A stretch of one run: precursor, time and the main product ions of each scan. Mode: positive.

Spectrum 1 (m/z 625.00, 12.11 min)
100.0762, Intensität 30
201.0465, Intensität 63
279.0930, Intensität 61
290.1902, Intensität 50
304.2061, Intensität 29
306.2206, Intensität 26
310.2527, Intensität 31
358.3462, Intensität 44
583.3901, Intensität 100
583.8920, Intensität 56

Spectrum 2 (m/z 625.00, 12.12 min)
100.0758, Intensität 30
201.0462, Intensität 61
279.0936, Intensität 67
290.1896, Intensität 57
304.2061, Intensität 29
306.2225, Intensität 27
310.2517, Intensität 30
358.3457, Intensität 44
583.3905, Intensität 100
583.8930, Intensität 59

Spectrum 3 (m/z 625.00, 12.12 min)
201.0466, Intensität 56
279.0936, Intensität 67
290.1903, Intensität 58
304.2062, Intensität 35
306.2209, Intensität 29
310.2525, Intensität 30
322.2515, Intensität 31
358.3459, Intensität 45
583.3906, Intensität 100
583.8925, Intensität 60

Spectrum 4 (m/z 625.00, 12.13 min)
100.0754, Intensität 27
201.0466, Intensität 51
279.0942, Intensität 52
290.1903, Intensität 52
304.2059, Intensität 31
310.2531, Intensität 28
322.2516, Intensität 28
358.3467, Intensität 41
583.3909, Intensität 100
583.8926, Intensität 57

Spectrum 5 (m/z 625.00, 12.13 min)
100.0759, Intensität 27
201.0464, Intensität 60
279.0933, Intensität 58
290.1909, Intensität 52
304.2064, Intensität 33
322.2515, Intensität 28
324.2688, Intensität 26
358.3459, Intensität 37
583.3906, Intensität 100
583.8924, Intensität 56

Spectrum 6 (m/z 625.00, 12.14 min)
100.0761, Intensität 29
201.0465, Intensität 56
279.0938, Intensität 56
290.1904, Intensität 53
304.2064, Intensität 36
310.2527, Intensität 29
322.2523, Intensität 30
358.3460, Intensität 44
583.3917, Intensität 100
583.8932, Intensität 59

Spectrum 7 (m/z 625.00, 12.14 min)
95.0860, Intensität 36
100.0760, Intensität 34
201.0466, Intensität 73
279.0941, Intensität 65
290.1901, Intensität 54
304.2068, Intensität 36
319.2986, Intensität 39
358.3462, Intensität 38
583.3913, Intensität 100
583.8940, Intensität 59

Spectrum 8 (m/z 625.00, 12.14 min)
95.0860, Intensität 42
201.0467, Intensität 67
279.0933, Intensität 65
290.1902, Intensität 55
304.2062, Intensität 39
319.2997, Intensität 57
358.3463, Intensität 41
485.3584, Intensität 56
583.3907, Intensität 100
583.8926, Intensität 60

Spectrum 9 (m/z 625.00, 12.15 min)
95.0856, Intensität 49
201.0465, Intensität 64
279.0930, Intensität 63
290.1897, Intensität 52
304.2059, Intensität 41
319.2996, Intensität 75
485.3578, Intensität 80
522.5963, Intensität 53
583.3905, Intensität 100
583.8915, Intensität 57

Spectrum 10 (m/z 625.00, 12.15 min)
95.0857, Intensität 30
201.0464, Intensität 38
279.0931, Intensität 40
290.1904, Intensität 33
319.2991, Intensität 44
485.3595, Intensität 67
522.5970, Intensität 100
523.6002, Intensität 33
583.3916, Intensität 58
583.8930, Intensität 34

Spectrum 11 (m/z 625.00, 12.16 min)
95.0859, Intensität 13
201.0466, Intensität 21
279.0934, Intensität 19
290.1908, Intensität 18
319.2996, Intensität 17
485.3596, Intensität 37
522.5972, Intensität 100
523.6002, Intensität 35
583.3906, Intensität 26
583.8932, Intensität 16

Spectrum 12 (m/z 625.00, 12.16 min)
201.0467, Intensität 13
279.0933, Intensität 13
290.1900, Intensität 11
319.2991, Intensität 8
485.3586, Intensität 25
522.5966, Intensität 100
523.6002, Intensität 37
583.3912, Intensität 16
583.8926, Intensität 9
606.3936, Intensität 14

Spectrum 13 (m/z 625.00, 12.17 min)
201.0464, Intensität 10
279.0934, Intensität 10
290.1901, Intensität 8
304.2065, Intensität 7
485.3592, Intensität 17
522.5966, Intensität 100
523.6002, Intensität 37
583.3891, Intensität 11
606.3937, Intensität 16
606.8956, Intensität 10

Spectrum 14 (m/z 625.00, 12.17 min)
201.0463, Intensität 9
279.0928, Intensität 8
290.1898, Intensität 8
485.3589, Intensität 13
522.5962, Intensität 100
523.5999, Intensität 37
583.3906, Intensität 10
584.3840, Intensität 7
606.3934, Intensität 22
606.8947, Intensität 14

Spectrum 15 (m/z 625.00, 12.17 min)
201.0466, Intensität 9
279.0935, Intensität 10
485.3582, Intensität 8
522.5967, Intensität 100
523.6002, Intensität 37
583.3906, Intensität 10
584.3824, Intensität 11
606.3937, Intensität 31
606.8962, Intensität 19
607.3971, Intensität 8

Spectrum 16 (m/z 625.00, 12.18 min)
279.0937, Intensität 9
290.1907, Intensität 9
522.5969, Intensität 100
523.6005, Intensität 36
583.3896, Intensität 10
584.3825, Intensität 16
584.8837, Intensität 10
606.3937, Intensität 42
606.8961, Intensität 28
607.3978, Intensität 10

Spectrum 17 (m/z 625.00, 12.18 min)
201.0464, Intensität 11
279.0934, Intensität 10
522.5967, Intensität 100
523.6001, Intensität 37
583.3905, Intensität 11
584.3814, Intensität 29
584.8831, Intensität 17
606.3942, Intensität 61
606.8955, Intensität 39
607.3973, Intensität 14

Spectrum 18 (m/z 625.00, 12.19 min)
201.0465, Intensität 13
279.0938, Intensität 13
522.5969, Intensität 100
523.6006, Intensität 37
583.3906, Intensität 13
584.3820, Intensität 49
584.8826, Intensität 29
606.3933, Intensität 78
606.8953, Intensität 48
607.3965, Intensität 18

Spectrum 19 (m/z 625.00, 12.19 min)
201.0462, Intensität 17
279.0934, Intensität 18
522.5962, Intensität 100
523.5994, Intensität 37
562.3681, Intensität 26
584.3804, Intensität 77
584.8821, Intensität 46
606.3928, Intensität 96
606.8947, Intensität 62
607.3964, Intensität 23

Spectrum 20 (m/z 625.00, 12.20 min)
522.5968, Intensität 90
523.6003, Intensität 32
562.3664, Intensität 38
562.8691, Intensität 23
584.3812, Intensität 100
584.8829, Intensität 58
585.3836, Intensität 20
606.3938, Intensität 95
606.8953, Intensität 57
607.3973, Intensität 23

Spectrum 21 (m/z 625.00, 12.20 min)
522.5969, Intensität 63
523.5998, Intensität 22
562.3675, Intensität 53
562.8696, Intensität 31
584.3809, Intensität 100
584.8820, Intensität 60
585.3837, Intensität 23
603.3499, Intensität 27
606.3935, Intensität 69
606.8947, Intensität 45

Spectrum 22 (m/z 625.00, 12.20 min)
312.3260, Intensität 21
522.5971, Intensität 57
540.3552, Intensität 21
562.3680, Intensität 74
562.8696, Intensität 44
584.3813, Intensität 100
584.8826, Intensität 59
603.3499, Intensität 33
606.3931, Intensität 49
606.8959, Intensität 29

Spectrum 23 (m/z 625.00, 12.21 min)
279.0943, Intensität 24
439.3172, Intensität 29
522.5963, Intensität 50
540.3542, Intensität 39
562.3679, Intensität 100
562.8693, Intensität 55
584.3809, Intensität 99
584.8824, Intensität 60
603.3498, Intensität 41
606.3937, Intensität 34

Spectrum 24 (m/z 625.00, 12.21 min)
304.2057, Intensität 20
439.3181, Intensität 31
522.5970, Intensität 39
540.3542, Intensität 48
540.8564, Intensität 28
562.3675, Intensität 100
562.8690, Intensität 56
584.3806, Intensität 71
584.8826, Intensität 43
603.3505, Intensität 34

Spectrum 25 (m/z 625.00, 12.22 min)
304.2055, Intensität 22
439.3175, Intensität 30
522.5963, Intensität 33
540.3541, Intensität 64
540.8555, Intensität 36
562.3674, Intensität 100
562.8689, Intensität 56
584.3812, Intensität 51
584.8828, Intensität 30
603.3497, Intensität 27

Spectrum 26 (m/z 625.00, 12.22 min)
242.2476, Intensität 26
304.2059, Intensität 23
439.3178, Intensität 30
518.3417, Intensität 31
522.5968, Intensität 32
540.3543, Intensität 94
540.8561, Intensität 52
562.3674, Intensität 100
562.8689, Intensität 57
584.3817, Intensität 34

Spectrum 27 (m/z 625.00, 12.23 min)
201.0465, Intensität 26
242.2480, Intensität 37
279.0937, Intensität 26
324.3259, Intensität 23
518.3414, Intensität 46
522.5972, Intensität 27
540.3547, Intensität 100
540.8558, Intensität 55
562.3678, Intensität 75
562.8693, Intensität 42

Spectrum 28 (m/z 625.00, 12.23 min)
242.2476, Intensität 48
279.0938, Intensität 25
304.2058, Intensität 25
324.3263, Intensität 31
518.3416, Intensität 63
518.8428, Intensität 34
540.3541, Intensität 100
540.8555, Intensität 57
562.3672, Intensität 53
562.8698, Intensität 31

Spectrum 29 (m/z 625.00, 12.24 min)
242.2480, Intensität 59
279.0931, Intensität 29
304.2060, Intensität 30
324.3263, Intensität 37
496.3286, Intensität 27
518.3415, Intensität 83
518.8425, Intensität 46
540.3545, Intensität 100
540.8564, Intensität 57
562.3681, Intensität 38

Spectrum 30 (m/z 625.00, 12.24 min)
201.0463, Intensität 36
242.2477, Intensität 54
279.0934, Intensität 38
304.2055, Intensität 33
324.3262, Intensität 35
496.3277, Intensität 40
518.3413, Intensität 100
518.8428, Intensität 54
540.3541, Intensität 81
540.8565, Intensität 45

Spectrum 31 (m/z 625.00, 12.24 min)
201.0465, Intensität 33
242.2478, Intensität 44
279.0931, Intensität 31
304.2057, Intensität 34
496.3282, Intensität 54
496.8298, Intensität 28
518.3414, Intensität 100
518.8428, Intensität 54
540.3535, Intensität 56
540.8561, Intensität 32

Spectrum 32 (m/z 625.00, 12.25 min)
201.0470, Intensität 40
242.2482, Intensität 34
279.0936, Intensität 42
290.1906, Intensität 32
304.2063, Intensität 40
496.3279, Intensität 71
496.8306, Intensität 38
518.3412, Intensität 100
518.8429, Intensität 56
540.3536, Intensität 41

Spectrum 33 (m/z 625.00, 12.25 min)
201.0461, Intensität 49
279.0934, Intensität 46
286.1601, Intensität 31
290.1906, Intensität 32
304.2059, Intensität 46
474.3157, Intensität 34
496.3285, Intensität 100
496.8314, Intensität 52
518.3409, Intensität 94
518.8428, Intensität 44

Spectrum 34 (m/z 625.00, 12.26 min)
201.0464, Intensität 45
279.0929, Intensität 43
290.1903, Intensität 39
304.2059, Intensität 49
358.3458, Intensität 28
474.3148, Intensität 44
496.3289, Intensität 100
496.8305, Intensität 50
518.3420, Intensität 63
518.8428, Intensität 32

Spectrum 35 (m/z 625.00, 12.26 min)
201.0464, Intensität 59
279.0931, Intensität 60
286.1599, Intensität 36
290.1900, Intensität 50
304.2056, Intensität 60
358.3454, Intensität 36
474.3159, Intensität 63
496.3279, Intensität 100
496.8303, Intensität 52
518.3411, Intensität 43

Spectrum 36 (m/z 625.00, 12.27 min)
201.0468, Intensität 69
279.0930, Intensität 68
286.1595, Intensität 39
290.1902, Intensität 67
304.2063, Intensität 80
306.2214, Intensität 40
358.3464, Intensität 50
474.3158, Intensität 81
496.3288, Intensität 100
496.8302, Intensität 51

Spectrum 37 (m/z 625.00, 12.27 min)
201.0467, Intensität 79
279.0937, Intensität 82
286.1591, Intensität 42
290.1899, Intensität 91
304.2061, Intensität 87
306.2212, Intensität 46
358.3456, Intensität 53
474.3157, Intensität 100
474.8175, Intensität 47
496.3287, Intensität 77

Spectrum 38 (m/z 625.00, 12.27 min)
201.0466, Intensität 78
279.0934, Intensität 88
290.1904, Intensität 100
304.2056, Intensität 77
306.2212, Intensität 48
358.3463, Intensität 57
452.3032, Intensität 43
474.3151, Intensität 90
474.8167, Intensität 40
496.3265, Intensität 46

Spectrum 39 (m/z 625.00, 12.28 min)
100.0764, Intensität 38
201.0469, Intensität 72
279.0934, Intensität 76
290.1898, Intensität 100
304.2059, Intensität 68
306.2215, Intensität 43
310.2535, Intensität 36
358.3459, Intensität 48
452.3017, Intensität 39
474.3162, Intensität 65

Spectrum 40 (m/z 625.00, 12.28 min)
201.0467, Intensität 76
279.0935, Intensität 80
290.1902, Intensität 100
292.1165, Intensität 36
292.2056, Intensität 33
304.2056, Intensität 70
306.2206, Intensität 42
358.3459, Intensität 56
452.3021, Intensität 36
474.3163, Intensität 43

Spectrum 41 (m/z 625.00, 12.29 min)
201.0465, Intensität 84
279.0931, Intensität 76
290.1899, Intensität 100
292.1154, Intensität 44
292.2063, Intensität 37
304.2059, Intensität 70
306.2206, Intensität 40
320.2363, Intensität 34
358.3445, Intensität 48
452.3037, Intensität 37

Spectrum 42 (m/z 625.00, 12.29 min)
100.0758, Intensität 38
201.0460, Intensität 75
279.0938, Intensität 85
290.1902, Intensität 100
292.1150, Intensität 49
292.2054, Intensität 35
304.2061, Intensität 59
306.2216, Intensität 42
310.2527, Intensität 35
358.3455, Intensität 48

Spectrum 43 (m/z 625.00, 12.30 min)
100.0761, Intensität 39
201.0464, Intensität 88
279.0936, Intensität 89
286.1607, Intensität 44
290.1907, Intensität 100
292.1152, Intensität 73
292.2056, Intensität 44
304.2059, Intensität 66
306.2210, Intensität 42
358.3456, Intensität 45

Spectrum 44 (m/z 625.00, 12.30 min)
100.0763, Intensität 45
201.0461, Intensität 90
279.0932, Intensität 100
286.1592, Intensität 42
290.1900, Intensität 97
292.1151, Intensität 77
304.2058, Intensität 74
306.2211, Intensität 44
358.3455, Intensität 42
485.3798, Intensität 45

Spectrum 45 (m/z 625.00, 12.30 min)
100.0762, Intensität 46
201.0464, Intensität 92
279.0931, Intensität 100
290.1905, Intensität 91
292.1154, Intensität 95
292.2051, Intensität 46
304.2050, Intensität 74
306.2211, Intensität 49
358.3461, Intensität 49
485.3810, Intensität 51

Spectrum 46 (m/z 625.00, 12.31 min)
100.0756, Intensität 46
194.1148, Intensität 49
201.0464, Intensität 93
279.0937, Intensität 100
290.1900, Intensität 75
292.1155, Intensität 94
292.2065, Intensität 44
304.2059, Intensität 83
306.2217, Intensität 47
485.3812, Intensität 58

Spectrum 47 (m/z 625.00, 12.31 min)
100.0761, Intensität 42
194.1155, Intensität 55
201.0471, Intensität 97
279.0941, Intensität 100
290.1907, Intensität 84
292.1161, Intensität 88
304.2063, Intensität 87
306.2218, Intensität 45
322.2533, Intensität 46
485.3803, Intensität 57

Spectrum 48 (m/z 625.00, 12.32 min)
100.0755, Intensität 45
194.1154, Intensität 54
201.0467, Intensität 98
279.0937, Intensität 100
290.1909, Intensität 85
292.1162, Intensität 88
304.2066, Intensität 99
306.2222, Intensität 44
310.2532, Intensität 41
485.3821, Intensität 55

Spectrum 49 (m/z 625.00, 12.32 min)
194.1159, Intensität 45
201.0466, Intensität 93
279.0935, Intensität 91
290.1906, Intensität 87
292.1157, Intensität 73
304.2056, Intensität 100
306.2218, Intensität 46
377.2863, Intensität 43
485.3803, Intensität 60
615.5165, Intensität 44

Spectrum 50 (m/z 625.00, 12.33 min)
100.0760, Intensität 42
201.0470, Intensität 95
279.0935, Intensität 87
290.1907, Intensität 85
292.1161, Intensität 51
304.2058, Intensität 100
306.2224, Intensität 42
322.2528, Intensität 37
485.3815, Intensität 49
615.5197, Intensität 48

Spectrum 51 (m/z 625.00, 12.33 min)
100.0762, Intensität 38
201.0467, Intensität 78
279.0942, Intensität 80
290.1902, Intensität 84
292.1155, Intensität 39
304.2063, Intensität 100
306.2209, Intensität 43
322.2528, Intensität 41
485.3806, Intensität 56
615.5179, Intensität 43

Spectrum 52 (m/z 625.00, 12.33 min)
201.0468, Intensität 83
279.0933, Intensität 85
288.1753, Intensität 41
290.1909, Intensität 94
304.2060, Intensität 100
306.2217, Intensität 42
322.2539, Intensität 39
377.2874, Intensität 39
485.3810, Intensität 55
612.4116, Intensität 39

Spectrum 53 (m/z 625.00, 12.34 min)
100.0763, Intensität 44
201.0466, Intensität 75
279.0939, Intensität 84
288.1759, Intensität 44
290.1904, Intensität 91
304.2063, Intensität 100
306.2214, Intensität 43
485.3810, Intensität 58
612.4119, Intensität 49
617.4604, Intensität 50

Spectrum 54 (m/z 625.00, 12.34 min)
201.0466, Intensität 87
279.0940, Intensität 91
288.1752, Intensität 44
290.1905, Intensität 88
304.2066, Intensität 100
306.2214, Intensität 44
310.2537, Intensität 39
485.3808, Intensität 61
612.4128, Intensität 53
617.4593, Intensität 79

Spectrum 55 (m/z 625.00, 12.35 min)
201.0462, Intensität 82
279.0932, Intensität 89
288.1752, Intensität 36
290.1898, Intensität 78
304.2053, Intensität 91
306.2207, Intensität 39
310.2525, Intensität 35
485.3807, Intensität 58
612.4114, Intensität 54
617.4588, Intensität 100

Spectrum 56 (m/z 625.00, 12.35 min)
201.0468, Intensität 69
279.0940, Intensität 66
290.1906, Intensität 52
304.2061, Intensität 62
306.2212, Intensität 30
485.3810, Intensität 36
573.4344, Intensität 36
612.4125, Intensität 42
617.4599, Intensität 100
618.4623, Intensität 31

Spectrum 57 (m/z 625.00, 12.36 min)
201.0465, Intensität 45
279.0939, Intensität 47
290.1907, Intensität 41
304.2054, Intensität 46
306.2205, Intensität 25
485.3803, Intensität 29
573.4330, Intensität 48
612.4123, Intensität 36
617.4596, Intensität 100
618.4627, Intensität 28

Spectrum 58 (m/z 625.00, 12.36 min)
201.0463, Intensität 49
279.0938, Intensität 46
290.1906, Intensität 36
304.2061, Intensität 48
485.3801, Intensität 33
529.4074, Intensität 32
573.4330, Intensität 64
612.4120, Intensität 34
617.4593, Intensität 100
618.4626, Intensität 29

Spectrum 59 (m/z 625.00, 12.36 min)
201.0470, Intensität 48
279.0935, Intensität 46
290.1909, Intensität 38
304.2058, Intensität 53
485.3805, Intensität 42
529.4069, Intensität 52
573.4332, Intensität 93
612.4106, Intensität 44
617.4595, Intensität 100
618.4630, Intensität 30

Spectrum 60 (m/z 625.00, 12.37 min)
201.0467, Intensität 46
279.0930, Intensität 42
290.1906, Intensität 36
304.2055, Intensität 50
485.3804, Intensität 54
529.4072, Intensität 76
573.4332, Intensität 100
612.4116, Intensität 44
612.9129, Intensität 27
617.4589, Intensität 81

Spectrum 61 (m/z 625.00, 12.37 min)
201.0471, Intensität 44
279.0940, Intensität 49
290.1908, Intensität 33
304.2060, Intensität 47
441.3544, Intensität 35
485.3812, Intensität 74
529.4072, Intensität 91
573.4335, Intensität 100
612.4119, Intensität 44
617.4597, Intensität 60

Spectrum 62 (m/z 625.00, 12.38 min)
201.0464, Intensität 41
279.0933, Intensität 38
290.1893, Intensität 31
304.2057, Intensität 47
441.3549, Intensität 50
485.3808, Intensität 87
529.4070, Intensität 100
573.4333, Intensität 86
612.4121, Intensität 43
617.4600, Intensität 35

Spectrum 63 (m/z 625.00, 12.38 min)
201.0467, Intensität 37
279.0935, Intensität 35
290.1903, Intensität 28
304.2057, Intensität 43
397.3282, Intensität 28
441.3539, Intensität 63
485.3807, Intensität 95
529.4064, Intensität 100
573.4330, Intensität 62
612.4111, Intensität 38

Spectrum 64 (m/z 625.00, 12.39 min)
201.0469, Intensität 34
279.0934, Intensität 29
290.1907, Intensität 28
304.2067, Intensität 41
397.3280, Intensität 34
441.3542, Intensität 66
485.3810, Intensität 100
529.4069, Intensität 85
573.4327, Intensität 38
612.4126, Intensität 35

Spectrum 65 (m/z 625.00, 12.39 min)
201.0467, Intensität 33
279.0934, Intensität 35
290.1903, Intensität 26
304.2060, Intensität 36
397.3282, Intensität 38
441.3545, Intensität 81
485.3807, Intensität 100
529.4073, Intensität 74
573.4334, Intensität 25
612.4114, Intensität 36

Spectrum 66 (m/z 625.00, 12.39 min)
201.0459, Intensität 33
279.0934, Intensität 30
290.1905, Intensität 29
304.2055, Intensität 36
397.3282, Intensität 41
441.3542, Intensität 87
485.3805, Intensität 100
529.4069, Intensität 57
550.6277, Intensität 37
612.4114, Intensität 33

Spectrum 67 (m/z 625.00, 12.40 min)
201.0467, Intensität 33
290.1901, Intensität 37
304.2056, Intensität 41
397.3282, Intensität 44
441.3537, Intensität 100
485.3804, Intensität 92
529.4065, Intensität 42
550.6279, Intensität 99
551.6311, Intensität 37
612.4111, Intensität 37

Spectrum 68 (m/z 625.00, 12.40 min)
201.0464, Intensität 16
279.0944, Intensität 15
290.1901, Intensität 15
304.2065, Intensität 17
397.3282, Intensität 15
441.3534, Intensität 35
485.3811, Intensität 29
550.6280, Intensität 100
551.6313, Intensität 38
612.4119, Intensität 13

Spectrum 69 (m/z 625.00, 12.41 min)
201.0467, Intensität 8
279.0934, Intensität 8
290.1903, Intensität 9
304.2059, Intensität 9
344.3305, Intensität 8
441.3531, Intensität 14
485.3803, Intensität 10
550.6282, Intensität 100
551.6316, Intensität 39
552.6353, Intensität 7

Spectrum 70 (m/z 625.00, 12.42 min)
201.0462, Intensität 5
256.2640, Intensität 4
279.0939, Intensität 5
290.1906, Intensität 4
304.2061, Intensität 4
344.3309, Intensität 4
471.2359, Intensität 7
550.6281, Intensität 100
551.6312, Intensität 39
552.6342, Intensität 8

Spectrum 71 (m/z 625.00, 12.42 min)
201.0465, Intensität 4
256.2640, Intensität 10
279.0936, Intensität 4
290.1902, Intensität 3
304.2058, Intensität 4
344.3310, Intensität 3
471.2364, Intensität 6
550.6282, Intensität 100
551.6313, Intensität 40
552.6348, Intensität 7

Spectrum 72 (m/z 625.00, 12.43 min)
201.0463, Intensität 5
256.2636, Intensität 23
257.2664, Intensität 4
279.0930, Intensität 4
304.2055, Intensität 4
306.2208, Intensität 3
471.2358, Intensität 5
550.6277, Intensität 100
551.6310, Intensität 40
552.6337, Intensität 7

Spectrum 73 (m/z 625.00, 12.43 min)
201.0466, Intensität 5
256.2636, Intensität 53
257.2667, Intensität 10
279.0939, Intensität 5
304.2054, Intensität 4
306.2201, Intensität 3
471.2363, Intensität 4
550.6279, Intensität 100
551.6311, Intensität 40
552.6343, Intensität 7

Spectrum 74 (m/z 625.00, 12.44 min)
201.0466, Intensität 5
256.2636, Intensität 99
257.2668, Intensität 18
279.0936, Intensität 4
304.2061, Intensität 4
306.2212, Intensität 4
550.6281, Intensität 100
551.6312, Intensität 39
552.6345, Intensität 8
612.4122, Intensität 4

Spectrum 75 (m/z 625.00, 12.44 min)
201.0466, Intensität 3
256.2636, Intensität 100
257.2668, Intensität 18
279.0934, Intensität 3
304.2059, Intensität 3
550.6279, Intensität 60
551.6309, Intensität 23
552.6346, Intensität 4

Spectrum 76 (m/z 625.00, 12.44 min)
256.2637, Intensität 100
257.2669, Intensität 19
550.6278, Intensität 44
551.6311, Intensität 17
552.6343, Intensität 3

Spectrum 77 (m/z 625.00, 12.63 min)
201.0462, Intensität 40
256.2637, Intensität 100
266.9994, Intensität 24
279.0937, Intensität 41
290.1925, Intensität 37
304.2060, Intensität 38
338.3416, Intensität 75
355.0695, Intensität 58
371.1004, Intensität 30
372.3613, Intensität 21

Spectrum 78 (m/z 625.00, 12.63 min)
201.0470, Intensität 56
256.2637, Intensität 70
266.9999, Intensität 42
279.0938, Intensität 55
290.1930, Intensität 51
304.2062, Intensität 48
338.3421, Intensität 50
355.0698, Intensität 100
371.1010, Intensität 52
372.3613, Intensität 29

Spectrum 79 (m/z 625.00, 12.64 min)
201.0469, Intensität 52
266.9998, Intensität 41
279.0939, Intensität 55
281.0509, Intensität 30
290.1927, Intensität 43
304.2061, Intensität 42
355.0699, Intensität 100
356.0706, Intensität 29
371.1011, Intensität 55
372.3619, Intensität 30

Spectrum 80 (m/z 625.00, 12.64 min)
201.0464, Intensität 44
266.9997, Intensität 43
279.0941, Intensität 50
281.0513, Intensität 29
290.1930, Intensität 35
304.2057, Intensität 41
355.0694, Intensität 100
356.0702, Intensität 29
371.1010, Intensität 58
372.3616, Intensität 29

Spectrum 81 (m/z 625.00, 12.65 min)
201.0464, Intensität 55
207.0325, Intensität 28
266.9996, Intensität 39
279.0939, Intensität 52
281.0509, Intensität 29
304.2060, Intensität 44
318.2212, Intensität 28
355.0697, Intensität 100
356.0708, Intensität 28
371.1006, Intensität 52

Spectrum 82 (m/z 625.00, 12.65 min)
100.0763, Intensität 33
201.0469, Intensität 71
266.9993, Intensität 40
279.0939, Intensität 64
304.2058, Intensität 59
318.2212, Intensität 36
355.0702, Intensität 100
371.1011, Intensität 57
372.3615, Intensität 36
622.4767, Intensität 35

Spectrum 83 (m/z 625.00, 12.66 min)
100.0758, Intensität 45
201.0470, Intensität 94
279.0936, Intensität 90
304.2059, Intensität 71
318.2220, Intensität 44
338.3418, Intensität 64
355.0697, Intensität 100
371.1012, Intensität 57
372.3625, Intensität 46
622.4756, Intensität 57

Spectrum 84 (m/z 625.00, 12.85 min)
100.0761, Intensität 22
201.0465, Intensität 49
279.0935, Intensität 49
312.3260, Intensität 66
318.2213, Intensität 25
320.2372, Intensität 21
358.3459, Intensität 21
620.4098, Intensität 100
620.9119, Intensität 66
621.4130, Intensität 27

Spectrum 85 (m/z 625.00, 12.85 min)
100.0762, Intensität 15
201.0465, Intensität 30
279.0936, Intensität 32
304.2056, Intensität 15
312.3261, Intensität 30
318.2220, Intensität 18
598.3960, Intensität 21
620.4096, Intensität 100
620.9109, Intensität 63
621.4131, Intensität 27

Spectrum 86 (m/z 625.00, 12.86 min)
201.0466, Intensität 25
279.0938, Intensität 28
312.3260, Intensität 13
318.2211, Intensität 16
358.3461, Intensität 14
598.3972, Intensität 29
598.8979, Intensität 17
620.4092, Intensität 100
620.9113, Intensität 65
621.4128, Intensität 24

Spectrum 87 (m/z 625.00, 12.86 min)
201.0466, Intensität 19
279.0935, Intensität 23
316.2073, Intensität 10
318.2211, Intensität 12
358.3463, Intensität 11
598.3965, Intensität 34
598.8973, Intensität 22
620.4095, Intensität 100
620.9112, Intensität 65
621.4127, Intensität 24

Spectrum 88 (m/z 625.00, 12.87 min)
201.0467, Intensität 19
279.0936, Intensität 18
318.2220, Intensität 12
358.3468, Intensität 12
598.3962, Intensität 51
598.8983, Intensität 33
599.4008, Intensität 12
620.4094, Intensität 100
620.9109, Intensität 68
621.4122, Intensität 25

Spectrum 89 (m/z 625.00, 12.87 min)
201.0468, Intensität 22
279.0938, Intensität 19
318.2220, Intensität 12
576.3838, Intensität 16
598.3965, Intensität 66
598.8981, Intensität 40
599.4025, Intensität 17
620.4094, Intensität 100
620.9112, Intensität 66
621.4118, Intensität 25

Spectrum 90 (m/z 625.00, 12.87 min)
201.0469, Intensität 21
279.0935, Intensität 21
576.3837, Intensität 29
576.8858, Intensität 18
598.3966, Intensität 91
598.8976, Intensität 57
599.4037, Intensität 23
620.4095, Intensität 100
620.9114, Intensität 65
621.4131, Intensität 25

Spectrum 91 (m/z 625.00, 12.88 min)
201.0467, Intensität 22
279.0936, Intensität 24
576.3842, Intensität 42
576.8852, Intensität 24
598.3967, Intensität 100
598.8984, Intensität 63
599.4027, Intensität 26
620.4099, Intensität 73
620.9109, Intensität 48
621.4130, Intensität 20

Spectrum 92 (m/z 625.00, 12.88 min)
201.0460, Intensität 21
279.0939, Intensität 23
318.2214, Intensität 15
576.3837, Intensität 57
576.8852, Intensität 32
598.3960, Intensität 100
598.8981, Intensität 65
599.4030, Intensität 26
620.4094, Intensität 55
620.9111, Intensität 34

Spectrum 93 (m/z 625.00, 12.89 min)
201.0470, Intensität 25
279.0934, Intensität 27
554.3698, Intensität 19
576.3834, Intensität 73
576.8847, Intensität 45
598.3968, Intensität 100
598.8983, Intensität 62
599.4042, Intensität 26
620.4100, Intensität 35
620.9109, Intensität 22

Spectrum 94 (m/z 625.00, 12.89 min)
201.0467, Intensität 26
279.0942, Intensität 27
554.3702, Intensität 33
576.3838, Intensität 100
576.8855, Intensität 61
577.3865, Intensität 22
598.3965, Intensität 92
598.8987, Intensität 60
599.4055, Intensität 27
620.4094, Intensität 20

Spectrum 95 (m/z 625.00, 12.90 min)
201.0465, Intensität 25
279.0934, Intensität 27
318.2217, Intensität 18
554.3705, Intensität 43
554.8727, Intensität 26
576.3839, Intensität 100
576.8853, Intensität 61
577.3864, Intensität 22
598.3962, Intensität 59
598.8989, Intensität 39

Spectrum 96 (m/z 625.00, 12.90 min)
201.0470, Intensität 27
279.0942, Intensität 26
358.3471, Intensität 19
554.3705, Intensität 64
554.8726, Intensität 34
576.3839, Intensität 100
576.8855, Intensität 63
577.3864, Intensität 22
598.3966, Intensität 39
598.8992, Intensität 26

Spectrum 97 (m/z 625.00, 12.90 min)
201.0468, Intensität 30
279.0935, Intensität 31
318.2217, Intensität 22
532.3588, Intensität 24
554.3703, Intensität 90
554.8722, Intensität 53
576.3836, Intensität 100
576.8850, Intensität 61
577.3861, Intensität 24
598.3962, Intensität 27

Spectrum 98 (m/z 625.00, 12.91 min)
201.0467, Intensität 33
279.0933, Intensität 35
318.2219, Intensität 25
320.2365, Intensität 21
358.3466, Intensität 22
532.3571, Intensität 34
554.3702, Intensität 100
554.8716, Intensität 58
576.3833, Intensität 76
576.8848, Intensität 46

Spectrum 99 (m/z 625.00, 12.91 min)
201.0463, Intensität 35
279.0938, Intensität 38
318.2211, Intensität 25
532.3572, Intensität 49
532.8588, Intensität 27
554.3702, Intensität 100
554.8721, Intensität 58
555.3744, Intensität 23
576.3833, Intensität 53
576.8856, Intensität 30

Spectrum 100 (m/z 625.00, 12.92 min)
201.0465, Intensität 38
279.0937, Intensität 35
318.2222, Intensität 26
320.2372, Intensität 23
358.3476, Intensität 23
532.3584, Intensität 67
532.8593, Intensität 34
554.3704, Intensität 100
554.8724, Intensität 55
576.3839, Intensität 33

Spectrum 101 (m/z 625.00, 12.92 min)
100.0767, Intensität 29
201.0467, Intensität 45
262.2533, Intensität 35
279.0941, Intensität 48
318.2224, Intensität 37
358.3459, Intensität 28
532.3580, Intensität 100
532.8590, Intensität 51
554.3705, Intensität 98
554.8728, Intensität 58

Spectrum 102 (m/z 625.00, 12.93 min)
201.0466, Intensität 62
262.2531, Intensität 60
279.0939, Intensität 59
318.2215, Intensität 40
510.3440, Intensität 37
516.4775, Intensität 44
532.3571, Intensität 100
532.8585, Intensität 54
554.3705, Intensität 71
554.8715, Intensität 40

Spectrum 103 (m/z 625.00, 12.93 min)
201.0465, Intensität 63
262.2532, Intensität 94
279.0938, Intensität 60
318.2216, Intensität 44
510.3449, Intensität 53
516.4771, Intensität 72
532.3581, Intensität 100
532.8588, Intensität 54
534.4868, Intensität 37
554.3707, Intensität 47

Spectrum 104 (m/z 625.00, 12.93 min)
201.0467, Intensität 57
262.2532, Intensität 100
279.0934, Intensität 56
318.2219, Intensität 39
510.3445, Intensität 58
510.8483, Intensität 31
516.4780, Intensität 75
532.3580, Intensität 76
532.8592, Intensität 41
534.4880, Intensität 36

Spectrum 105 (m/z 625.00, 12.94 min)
100.0757, Intensität 27
201.0465, Intensität 53
262.2530, Intensität 100
279.0934, Intensität 55
318.2220, Intensität 39
510.3438, Intensität 51
510.8467, Intensität 27
516.4776, Intensität 82
532.3589, Intensität 50
534.4887, Intensität 44

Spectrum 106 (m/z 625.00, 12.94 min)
100.0762, Intensität 27
201.0467, Intensität 49
262.2530, Intensität 100
279.0938, Intensität 48
318.2215, Intensität 36
320.2366, Intensität 27
510.3437, Intensität 53
516.4767, Intensität 73
532.3583, Intensität 31
534.4875, Intensität 43

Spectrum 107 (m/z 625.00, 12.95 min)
100.0759, Intensität 33
201.0467, Intensität 67
262.2532, Intensität 100
279.0934, Intensität 74
318.2214, Intensität 49
320.2372, Intensität 39
423.2148, Intensität 34
510.3445, Intensität 55
516.4772, Intensität 78
534.4880, Intensität 40

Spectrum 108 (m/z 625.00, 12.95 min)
201.0467, Intensität 100
262.2531, Intensität 90
270.2793, Intensität 58
279.0936, Intensität 93
318.2214, Intensität 58
320.2376, Intensität 53
352.3572, Intensität 47
488.3302, Intensität 44
510.3441, Intensität 51
516.4775, Intensität 65

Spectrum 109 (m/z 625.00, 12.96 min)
100.0759, Intensität 51
201.0463, Intensität 100
262.2531, Intensität 66
270.2789, Intensität 74
279.0936, Intensität 95
318.2219, Intensität 65
320.2368, Intensität 60
352.3575, Intensität 60
423.2148, Intensität 58
488.3318, Intensität 56

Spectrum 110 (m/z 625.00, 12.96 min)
100.0758, Intensität 44
201.0463, Intensität 95
270.2796, Intensität 69
279.0937, Intensität 100
318.2225, Intensität 67
320.2372, Intensität 61
324.2680, Intensität 47
352.3579, Intensität 58
423.2155, Intensität 59
488.3318, Intensität 47

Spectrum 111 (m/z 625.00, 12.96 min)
100.0758, Intensität 55
201.0466, Intensität 97
270.2795, Intensität 66
279.0939, Intensität 100
318.2220, Intensität 74
320.2376, Intensität 63
322.2534, Intensität 49
324.2686, Intensität 50
352.3565, Intensität 48
423.2154, Intensität 61

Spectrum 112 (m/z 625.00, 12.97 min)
100.0758, Intensität 44
201.0464, Intensität 100
262.2526, Intensität 40
279.0935, Intensität 98
318.2214, Intensität 63
320.2366, Intensität 54
322.2518, Intensität 38
324.2689, Intensität 41
423.2140, Intensität 50
479.3335, Intensität 66

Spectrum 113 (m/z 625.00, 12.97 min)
100.0763, Intensität 48
201.0466, Intensität 86
262.2531, Intensität 57
279.0937, Intensität 92
318.2218, Intensität 65
320.2370, Intensität 59
324.2682, Intensität 41
423.2136, Intensität 52
479.3338, Intensität 100
535.3873, Intensität 41

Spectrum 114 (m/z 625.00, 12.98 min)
100.0756, Intensität 35
201.0463, Intensität 72
262.2532, Intensität 56
279.0933, Intensität 77
318.2216, Intensität 52
320.2367, Intensität 44
324.2689, Intensität 36
423.2148, Intensität 48
479.3343, Intensität 100
516.4766, Intensität 41

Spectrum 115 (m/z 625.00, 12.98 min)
100.0760, Intensität 36
201.0468, Intensität 72
262.2531, Intensität 66
279.0933, Intensität 65
318.2216, Intensität 47
320.2364, Intensität 41
324.2687, Intensität 30
423.2155, Intensität 38
479.3344, Intensität 100
516.4767, Intensität 48

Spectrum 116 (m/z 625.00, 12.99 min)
100.0761, Intensität 36
201.0464, Intensität 67
262.2534, Intensität 73
279.0934, Intensität 75
318.2209, Intensität 50
320.2372, Intensität 43
324.2683, Intensität 31
423.2152, Intensität 41
479.3342, Intensität 100
516.4773, Intensität 51

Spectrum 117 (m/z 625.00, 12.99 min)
100.0761, Intensität 45
201.0464, Intensität 86
262.2528, Intensität 81
279.0941, Intensität 90
304.2079, Intensität 47
318.2219, Intensität 61
320.2365, Intensität 50
423.2155, Intensität 51
479.3342, Intensität 100
516.4774, Intensität 55

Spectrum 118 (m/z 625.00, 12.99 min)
100.0760, Intensität 48
201.0467, Intensität 100
262.2536, Intensität 67
279.0937, Intensität 90
304.2082, Intensität 62
318.2215, Intensität 69
320.2366, Intensität 56
423.2154, Intensität 52
479.3339, Intensität 74
516.4764, Intensität 44

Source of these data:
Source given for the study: cover crops
Method: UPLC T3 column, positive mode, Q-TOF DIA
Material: root exudate
Setting: hydroponic
Project: CoverCrop RootExudates LCMS/MS DIA
Tags: cover crops, root exudates
